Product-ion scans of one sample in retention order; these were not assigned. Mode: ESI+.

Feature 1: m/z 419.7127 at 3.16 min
120.080 100
173.092 74
192.096 31
335.121 25
136.077 25
174.089 23
187.145 22
380.143 22
143.118 21
121.083 20

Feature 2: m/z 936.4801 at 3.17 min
936.483 100
511.253 58
568.272 38
512.254 28
778.403 24
513.237 17
244.131 16
204.088 15
569.274 15
505.284 14

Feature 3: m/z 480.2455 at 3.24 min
177.090 100
205.095 89
120.080 85
136.074 76
187.105 50
229.152 42
251.153 40
220.106 39
166.057 38
206.097 38

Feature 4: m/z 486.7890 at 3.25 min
148.061 100
220.118 65
201.123 33
202.110 29
242.147 29
215.139 27
183.110 26
229.117 25
169.093 18
197.123 17

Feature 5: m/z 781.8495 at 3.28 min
274.092 100
204.084 81
186.075 61
292.101 56
167.034 51
126.054 46
602.309 41
256.081 40
678.303 35
144.063 32

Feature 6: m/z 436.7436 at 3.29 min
229.151 100
203.103 94
387.198 70
269.124 66
115.085 49
385.262 47
368.228 44
120.080 42
117.066 38
231.101 37

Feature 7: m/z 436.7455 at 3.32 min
229.154 100
120.080 48
368.228 36
203.102 31
171.119 29
385.256 28
231.094 27
143.117 26
159.078 23
230.154 23

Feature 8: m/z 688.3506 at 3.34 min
244.092 100
357.176 62
227.065 19
470.259 16
133.060 15
245.093 14
215.137 11
358.183 11
243.132 10
216.097 9

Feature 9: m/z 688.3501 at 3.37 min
244.092 100
357.178 36
133.059 20
129.102 19
244.126 17
226.118 14
215.136 13
245.092 13
428.213 12
470.259 11

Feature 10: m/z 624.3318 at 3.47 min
622.028 100
540.004 14
477.990 6
558.018 5
475.987 4
455.988 4
415.970 4
393.967 3
541.006 3
331.951 3

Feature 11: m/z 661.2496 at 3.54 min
230.112 100
213.085 22
231.112 13
355.128 9
187.102 9
197.127 9
205.097 8
201.120 8
173.126 8
242.141 8

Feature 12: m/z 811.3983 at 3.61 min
274.091 100
204.085 53
186.074 30
215.137 28
292.101 25
751.428 21
197.043 21
126.053 19
167.033 19
256.081 16

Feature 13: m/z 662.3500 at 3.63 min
285.152 100
279.134 95
183.114 55
384.221 51
267.145 48
233.162 45
228.131 44
230.107 44
217.078 38
449.223 37

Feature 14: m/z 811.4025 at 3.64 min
274.092 100
204.086 49
186.075 35
126.055 27
167.032 24
751.436 24
215.139 22
292.103 20
138.055 19
197.043 14

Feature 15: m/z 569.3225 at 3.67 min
229.092 100
156.009 84
285.021 45
328.160 41
184.071 36
255.145 36
272.172 33
212.066 29
201.098 23
108.044 18

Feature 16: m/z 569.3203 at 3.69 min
229.091 100
285.016 58
156.010 49
184.070 48
212.064 40
328.161 31
272.169 29
201.097 27
283.138 25
181.096 24

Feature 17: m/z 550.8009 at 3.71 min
498.301 100
130.049 49
170.044 47
253.159 47
187.069 42
120.078 39
147.076 32
204.098 32
481.273 28
215.110 26

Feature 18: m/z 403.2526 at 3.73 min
143.116 100
187.140 41
233.146 41
110.071 25
171.112 24
215.135 19
120.078 16
144.121 14
272.159 14
132.100 12

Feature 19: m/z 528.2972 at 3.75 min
229.152 100
143.116 35
171.111 20
230.156 18
525.284 17
209.089 10
181.096 9
132.100 8
526.282 7
102.054 6

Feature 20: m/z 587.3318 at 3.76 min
339.164 100
201.122 79
183.111 77
197.124 67
229.154 64
357.171 63
228.129 56
199.106 49
211.102 48
101.073 44

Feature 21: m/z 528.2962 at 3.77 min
229.151 100
143.116 33
171.111 19
525.282 15
230.153 15
181.094 14
209.088 14
183.147 11
526.286 9
144.120 8

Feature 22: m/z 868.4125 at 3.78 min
204.082 100
274.088 91
215.133 72
126.053 40
275.089 37
186.073 35
144.061 29
638.348 28
366.132 26
657.217 26

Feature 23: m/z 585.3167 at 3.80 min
229.151 100
228.131 21
230.155 13
209.088 8
200.136 8
181.094 6
357.171 6
243.132 6
329.174 5
156.070 5

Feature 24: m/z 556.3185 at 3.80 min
231.095 100
213.155 84
185.161 75
229.152 60
120.080 46
129.105 45
312.191 36
245.110 32
215.135 28
387.232 27

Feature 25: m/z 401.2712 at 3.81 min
185.162 100
189.120 91
143.115 58
213.156 35
132.100 24
286.169 22
229.155 20
186.166 20
129.101 20
215.138 20

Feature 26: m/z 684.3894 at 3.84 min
227.100 100
472.237 68
340.185 31
199.107 29
203.102 22
213.159 17
473.233 15
201.124 13
246.139 13
120.077 13

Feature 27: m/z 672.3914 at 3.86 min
242.148 100
260.159 92
159.090 75
187.073 72
120.079 70
672.396 69
199.178 66
227.174 64
243.135 64
230.116 62

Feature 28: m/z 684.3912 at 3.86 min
472.244 100
340.182 73
227.103 67
217.117 46
199.107 35
246.138 35
133.059 31
147.078 24
473.242 23
213.155 22

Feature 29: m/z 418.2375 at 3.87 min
294.156 100
110.071 69
229.152 56
324.128 41
267.108 25
120.084 25
159.089 25
296.140 24
215.143 23
195.085 20

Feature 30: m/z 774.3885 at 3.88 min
316.112 100
187.070 47
415.187 41
544.223 36
229.116 30
159.076 29
657.300 29
243.126 24
183.112 22
358.155 20

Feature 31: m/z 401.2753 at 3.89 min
129.103 100
171.111 88
143.117 77
120.080 63
157.099 56
110.072 52
132.102 45
171.147 43
159.092 39
231.168 39

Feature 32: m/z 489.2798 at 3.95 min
223.155 100
229.152 76
110.070 71
130.064 67
178.131 64
159.088 62
244.164 56
251.148 55
120.082 50
346.221 41

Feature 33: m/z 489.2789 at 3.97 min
223.152 100
110.070 61
178.134 54
120.082 49
159.089 43
156.075 43
251.149 42
129.103 36
229.154 31
130.066 29

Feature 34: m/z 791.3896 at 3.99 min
358.195 100
276.137 42
227.101 35
359.201 29
791.395 29
434.209 22
120.079 20
165.101 19
333.151 17
243.131 16

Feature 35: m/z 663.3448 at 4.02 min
263.137 100
247.110 45
169.131 40
185.126 35
663.342 29
143.117 27
319.139 24
177.102 21
245.133 20
245.160 19

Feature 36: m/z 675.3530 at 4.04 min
445.192 100
316.151 98
243.134 89
215.140 55
203.064 39
332.105 31
197.130 31
201.122 29
558.275 28
446.196 26

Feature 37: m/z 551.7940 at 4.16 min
229.121 100
183.109 70
211.143 53
120.080 52
298.176 51
185.088 46
129.100 44
195.115 44
227.098 43
358.211 42

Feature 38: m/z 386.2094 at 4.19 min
297.161 100
207.109 39
264.183 35
236.145 32
234.131 25
180.084 24
208.118 23
265.187 20
252.140 19
298.164 18

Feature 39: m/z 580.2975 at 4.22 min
251.101 100
129.103 92
171.108 91
286.136 82
120.081 75
143.116 71
136.072 61
278.150 42
279.101 38
185.128 36

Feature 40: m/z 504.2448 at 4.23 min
143.115 100
188.069 41
120.081 37
270.123 30
215.138 28
159.090 24
231.111 24
316.131 23
199.112 22
171.110 21

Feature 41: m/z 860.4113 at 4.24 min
559.254 100
355.160 42
560.250 34
227.099 33
860.406 31
333.153 31
173.130 26
316.128 24
315.143 23
205.095 21

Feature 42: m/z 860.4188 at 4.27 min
559.241 100
355.159 99
334.152 49
316.128 43
227.101 40
860.430 40
315.141 37
373.197 31
204.086 30
110.076 30

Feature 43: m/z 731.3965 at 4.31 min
487.291 100
261.122 93
374.205 91
245.112 73
731.396 62
183.149 54
324.228 47
211.144 46
233.129 41
459.296 40

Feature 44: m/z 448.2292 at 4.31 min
120.080 100
129.101 54
229.151 38
121.084 19
217.085 18
159.093 13
103.053 13
199.076 10
245.078 10
274.137 9

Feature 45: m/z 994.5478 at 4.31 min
768.377 100
769.383 41
671.326 17
994.545 17
770.381 11
672.326 6
421.270 4
324.227 4
638.281 4
768.549 3

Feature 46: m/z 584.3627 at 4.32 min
229.153 100
199.178 63
227.174 47
209.088 27
243.136 23
120.076 20
357.200 18
155.084 18
288.098 17
136.074 16

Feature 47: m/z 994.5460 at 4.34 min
768.377 100
769.383 48
994.544 23
770.384 15
671.324 11
672.330 8
508.240 5
574.272 4
637.278 3
126.052 3

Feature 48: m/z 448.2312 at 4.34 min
120.080 100
229.154 23
159.087 21
157.132 19
129.102 17
132.099 12
245.073 11
121.083 10
230.149 9
171.108 8

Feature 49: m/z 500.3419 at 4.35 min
132.101 100
270.181 86
199.180 86
167.115 73
129.100 58
243.132 57
411.185 55
171.113 54
120.081 52
229.153 52

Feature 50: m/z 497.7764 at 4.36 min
171.111 100
229.154 100
282.144 70
199.178 67
215.135 61
195.112 60
296.127 60
243.130 58
411.184 57
126.054 56

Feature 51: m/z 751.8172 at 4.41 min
187.144 100
215.138 73
245.112 73
316.184 43
248.137 31
373.151 25
246.113 19
231.107 18
203.116 18
251.048 16

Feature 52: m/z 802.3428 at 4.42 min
215.139 100
187.143 98
316.183 47
346.159 33
227.103 25
248.139 23
231.101 22
373.148 20
251.050 20
216.144 19

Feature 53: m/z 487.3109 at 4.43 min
243.132 100
199.181 80
197.128 45
215.137 30
227.174 22
120.082 17
132.100 17
302.144 14
244.138 12
102.055 12

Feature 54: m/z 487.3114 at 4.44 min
243.134 100
199.178 94
197.127 53
215.136 38
227.174 36
120.080 20
261.149 19
132.103 18
244.133 16
159.093 15

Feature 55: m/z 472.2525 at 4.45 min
229.153 100
159.091 40
129.102 36
229.114 31
244.125 29
120.080 28
201.120 26
217.127 24
286.173 24
130.063 24

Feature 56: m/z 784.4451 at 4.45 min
459.205 100
342.127 44
213.159 32
213.085 28
460.211 27
784.445 15
229.116 15
185.165 14
572.297 11
214.167 11

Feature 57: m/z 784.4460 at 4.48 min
459.206 100
229.115 35
213.159 33
572.294 29
213.085 28
342.130 24
460.212 24
441.201 22
784.436 20
177.111 17

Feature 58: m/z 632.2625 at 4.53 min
188.071 100
159.091 96
227.176 82
240.129 66
205.099 62
302.151 60
136.073 57
120.080 53
303.157 43
129.100 42

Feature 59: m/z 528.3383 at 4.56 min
215.139 100
173.128 56
229.154 49
201.124 39
155.080 36
183.149 28
229.116 21
273.140 17
120.080 16
216.142 14

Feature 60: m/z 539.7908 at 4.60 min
173.127 100
120.081 57
378.125 39
129.101 38
275.169 36
201.121 24
174.130 20
388.254 17
147.075 15
235.104 14

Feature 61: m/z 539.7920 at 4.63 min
173.129 100
120.080 28
275.173 27
129.102 26
201.118 24
147.075 17
378.123 15
235.110 13
136.076 12
473.236 11

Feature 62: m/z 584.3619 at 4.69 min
227.174 100
199.178 79
356.215 77
229.150 42
215.138 35
129.099 26
469.310 25
133.082 24
243.135 23
393.214 20

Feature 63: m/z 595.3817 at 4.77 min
215.137 100
268.163 45
183.147 43
120.081 32
235.108 32
211.146 30
269.167 27
201.124 26
381.253 19
129.102 18

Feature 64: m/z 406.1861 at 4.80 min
274.143 100
189.054 52
233.027 38
275.147 15
152.104 14
171.040 8
161.059 7
190.056 7
130.062 7
320.147 7

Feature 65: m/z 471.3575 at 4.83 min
471.357 100
133.085 16
201.123 12
136.076 11
169.101 9
155.098 9
196.056 9
229.155 9
244.095 9
141.103 8

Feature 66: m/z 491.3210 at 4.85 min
199.180 100
227.176 94
229.152 63
120.080 38
166.086 37
263.130 36
177.109 33
185.164 31
159.091 30
200.181 30

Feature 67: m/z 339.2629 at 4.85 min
339.264 100
293.250 17
195.136 16
137.098 15
196.137 13
322.232 13
164.077 12
321.253 12
152.151 11
135.076 11

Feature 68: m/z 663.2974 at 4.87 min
302.150 100
129.102 67
120.081 46
136.074 45
240.134 43
133.083 33
207.114 28
332.112 28
454.714 26
304.148 24

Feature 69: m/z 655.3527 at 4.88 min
655.349 100
652.344 27
263.139 21
177.113 20
653.354 19
652.351 19
341.142 16
120.083 15
652.831 14
183.146 12

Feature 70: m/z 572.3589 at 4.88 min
328.185 100
201.122 72
213.158 61
185.163 47
229.115 38
245.129 28
473.271 28
120.080 25
572.357 25
217.131 22

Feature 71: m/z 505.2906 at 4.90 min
133.084 100
177.113 43
144.078 28
159.090 28
120.080 23
102.067 20
243.128 17
124.075 15
134.087 15
287.137 13

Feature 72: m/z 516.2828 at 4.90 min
516.281 100
215.141 15
144.078 13
513.776 12
163.040 12
166.089 12
177.113 10
133.082 9
159.088 8
110.071 7

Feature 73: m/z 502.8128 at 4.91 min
133.085 100
177.111 51
166.089 32
120.080 30
299.136 28
229.152 28
221.137 26
188.060 23
412.212 23
124.080 22

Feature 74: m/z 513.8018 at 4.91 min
177.111 100
133.086 94
229.155 74
166.081 71
120.079 66
144.075 66
159.091 55
139.052 51
230.156 51
169.098 47

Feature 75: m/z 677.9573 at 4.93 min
302.150 100
303.150 67
674.842 31
675.360 31
188.068 30
129.103 30
464.186 25
133.084 25
215.094 24
159.088 24

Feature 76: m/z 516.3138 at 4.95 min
133.085 100
102.067 62
177.111 60
124.079 23
110.071 15
111.074 14
175.097 12
301.152 11
131.071 11
135.116 10

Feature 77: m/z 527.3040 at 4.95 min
133.085 100
177.112 67
144.077 30
221.139 18
229.156 16
166.091 16
124.079 15
175.097 15
419.219 15
210.126 14

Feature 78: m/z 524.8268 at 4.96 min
133.086 100
177.112 73
144.075 44
263.134 22
102.068 20
134.089 20
265.167 17
221.137 14
155.098 14
185.124 13

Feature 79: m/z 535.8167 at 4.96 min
133.085 100
177.111 86
144.075 72
166.088 71
221.137 50
233.069 33
102.069 19
179.114 19
155.099 19
210.109 18

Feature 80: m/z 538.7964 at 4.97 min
538.794 100
133.085 19
166.090 10
177.114 10
120.080 8
156.076 7
144.076 7
272.115 6
349.173 6
536.288 5

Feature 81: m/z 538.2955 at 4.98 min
538.299 100
133.086 16
535.289 16
144.077 13
166.091 13
221.139 10
535.789 10
110.068 9
177.114 8
474.231 8

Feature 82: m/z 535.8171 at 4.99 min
133.086 100
177.110 54
166.092 50
144.076 46
120.081 39
102.066 36
259.100 31
205.088 27
299.138 27
222.139 26

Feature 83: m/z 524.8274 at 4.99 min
185.129 100
133.088 77
157.134 73
284.192 62
177.110 58
229.154 37
159.091 30
263.140 30
201.122 25
221.129 25

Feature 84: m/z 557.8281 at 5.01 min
133.086 100
144.077 63
177.111 57
166.087 33
188.102 26
136.078 19
131.071 19
479.246 19
221.139 18
134.089 17

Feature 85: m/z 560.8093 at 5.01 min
560.810 100
133.084 11
144.075 11
177.111 8
263.137 8
166.088 7
557.798 5
185.126 4
221.136 4
559.303 3

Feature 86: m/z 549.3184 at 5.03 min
133.085 100
177.110 85
156.076 84
510.329 53
102.067 45
110.071 45
546.341 44
159.091 40
166.086 38
221.132 36

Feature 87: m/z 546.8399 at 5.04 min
156.075 100
133.085 55
177.112 42
510.330 35
110.070 28
124.078 27
337.246 20
166.090 19
492.323 18
221.135 16

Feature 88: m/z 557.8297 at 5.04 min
177.111 100
133.085 98
263.138 68
144.075 66
120.078 50
166.091 48
175.039 35
157.132 33
221.132 33
189.041 31

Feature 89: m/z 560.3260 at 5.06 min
133.085 100
177.111 60
155.097 42
102.066 37
146.093 35
263.139 34
144.077 23
159.092 21
221.136 20
178.115 19

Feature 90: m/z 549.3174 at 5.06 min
156.075 100
229.154 60
159.090 56
144.074 47
492.319 47
133.086 38
177.110 37
337.253 28
110.072 27
155.098 25

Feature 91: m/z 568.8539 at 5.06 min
133.085 100
177.112 67
144.076 37
124.079 20
102.067 20
221.138 19
155.099 16
166.086 16
188.103 12
146.090 9

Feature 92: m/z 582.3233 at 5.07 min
582.321 100
133.086 11
144.076 9
579.816 7
166.087 6
177.111 6
579.313 5
188.103 3
221.138 2
210.110 2

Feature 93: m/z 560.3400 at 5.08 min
133.085 100
102.067 43
177.111 41
146.093 33
124.080 33
155.099 21
159.086 9
111.070 9
134.088 9
144.077 7

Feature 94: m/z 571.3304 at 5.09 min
133.085 100
177.111 72
144.076 36
102.068 24
166.089 21
221.137 18
188.102 15
178.112 13
146.091 12
265.164 11

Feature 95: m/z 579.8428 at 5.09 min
177.111 100
133.085 86
144.076 66
166.090 35
188.102 35
221.139 29
159.091 18
210.117 16
463.254 15
229.153 15

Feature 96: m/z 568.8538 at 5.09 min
133.086 100
177.111 42
102.066 33
144.077 25
178.117 15
166.091 12
120.080 11
221.138 11
146.090 11
131.069 10

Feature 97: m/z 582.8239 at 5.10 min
582.824 100
133.086 22
144.075 17
177.110 9
579.314 7
580.326 6
579.816 6
134.088 5
166.086 5
580.818 5

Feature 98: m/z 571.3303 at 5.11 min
177.112 100
133.085 99
184.073 69
166.089 42
221.135 38
188.102 34
102.069 30
111.075 25
144.076 23
131.073 22

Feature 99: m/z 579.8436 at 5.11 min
133.085 100
177.110 77
102.065 42
155.097 23
144.076 23
124.080 22
146.091 21
265.166 16
166.090 15
134.088 14

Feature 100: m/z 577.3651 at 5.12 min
144.074 100
177.111 98
133.085 71
166.089 68
221.140 44
229.151 42
155.098 39
120.081 38
356.136 37
308.124 36

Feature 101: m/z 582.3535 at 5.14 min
133.085 100
177.111 44
124.080 27
102.067 27
146.093 12
155.098 11
134.090 10
111.070 9
221.136 7
175.092 7

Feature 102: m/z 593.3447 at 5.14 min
133.085 100
177.111 74
144.076 48
166.088 30
102.067 28
221.136 23
178.115 13
188.102 12
124.080 12
146.094 10

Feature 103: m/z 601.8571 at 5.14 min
133.085 100
144.076 64
177.111 48
166.089 36
221.138 29
188.101 16
134.088 14
122.063 13
178.113 12
155.099 12

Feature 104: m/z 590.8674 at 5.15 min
133.086 100
177.111 70
144.076 33
221.135 23
102.067 22
188.101 17
134.089 16
124.080 16
155.098 13
166.087 13

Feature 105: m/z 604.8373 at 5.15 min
604.837 100
144.076 11
177.111 11
601.826 7
166.089 7
133.085 6
602.336 6
221.142 4
463.265 4
210.110 4

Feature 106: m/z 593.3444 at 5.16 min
133.085 100
177.112 76
144.076 40
166.089 20
134.090 17
102.067 14
375.195 11
210.119 11
221.137 10
131.072 10

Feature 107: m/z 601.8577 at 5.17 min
133.085 100
177.112 51
155.098 27
144.076 20
102.066 18
166.088 18
124.080 16
221.139 15
146.091 14
188.102 12

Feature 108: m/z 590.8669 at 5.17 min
133.086 100
177.112 66
144.075 65
102.067 34
221.138 33
188.099 18
175.094 17
146.092 16
155.099 14
178.111 13

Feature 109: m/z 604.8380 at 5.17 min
133.086 100
604.836 61
177.111 49
102.068 42
124.079 26
146.092 22
155.100 20
134.089 11
221.136 10
131.071 6

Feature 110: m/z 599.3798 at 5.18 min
133.085 100
177.109 77
166.086 62
144.077 48
102.068 29
124.079 24
155.101 23
464.214 23
110.068 23
221.139 23

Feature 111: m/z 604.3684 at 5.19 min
133.085 100
177.112 51
102.067 30
124.081 28
155.100 19
146.093 15
221.140 9
134.090 8
175.097 6
178.113 6

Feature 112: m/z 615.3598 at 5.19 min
133.085 100
177.112 51
144.076 38
221.138 22
166.090 19
102.067 18
188.102 16
155.099 12
178.118 12
175.095 10

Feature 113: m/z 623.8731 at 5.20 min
622.031 100
133.086 16
177.112 15
144.076 14
540.005 13
166.091 11
477.990 8
221.139 8
558.023 5
188.103 4

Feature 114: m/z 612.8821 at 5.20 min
133.085 100
177.112 62
144.078 33
221.139 20
166.089 16
155.098 15
102.067 13
175.095 11
188.104 10
124.079 10

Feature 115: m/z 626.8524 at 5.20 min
626.856 100
159.091 28
177.112 17
144.077 16
351.133 15
133.086 11
368.160 8
623.853 8
233.165 7
120.081 6

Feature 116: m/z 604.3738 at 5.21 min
133.087 100
102.068 63
177.112 35
124.081 29
155.099 20
134.089 20
221.138 19
111.073 17
146.095 15
175.104 14

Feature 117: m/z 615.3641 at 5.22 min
133.087 100
177.114 64
144.077 43
166.092 23
221.137 23
134.088 22
188.106 17
124.079 14
155.098 14
175.098 11

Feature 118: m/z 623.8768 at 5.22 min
622.037 100
133.086 17
540.012 13
177.113 9
144.079 7
477.993 6
102.069 6
155.099 5
221.141 5
558.019 4

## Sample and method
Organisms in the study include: Homo sapiens, Rattus norvegicus
Instrument: maXis
Preparation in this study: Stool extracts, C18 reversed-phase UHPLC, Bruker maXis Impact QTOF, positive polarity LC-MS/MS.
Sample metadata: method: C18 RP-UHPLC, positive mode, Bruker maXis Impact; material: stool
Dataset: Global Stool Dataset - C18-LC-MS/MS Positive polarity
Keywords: Stool
Accession: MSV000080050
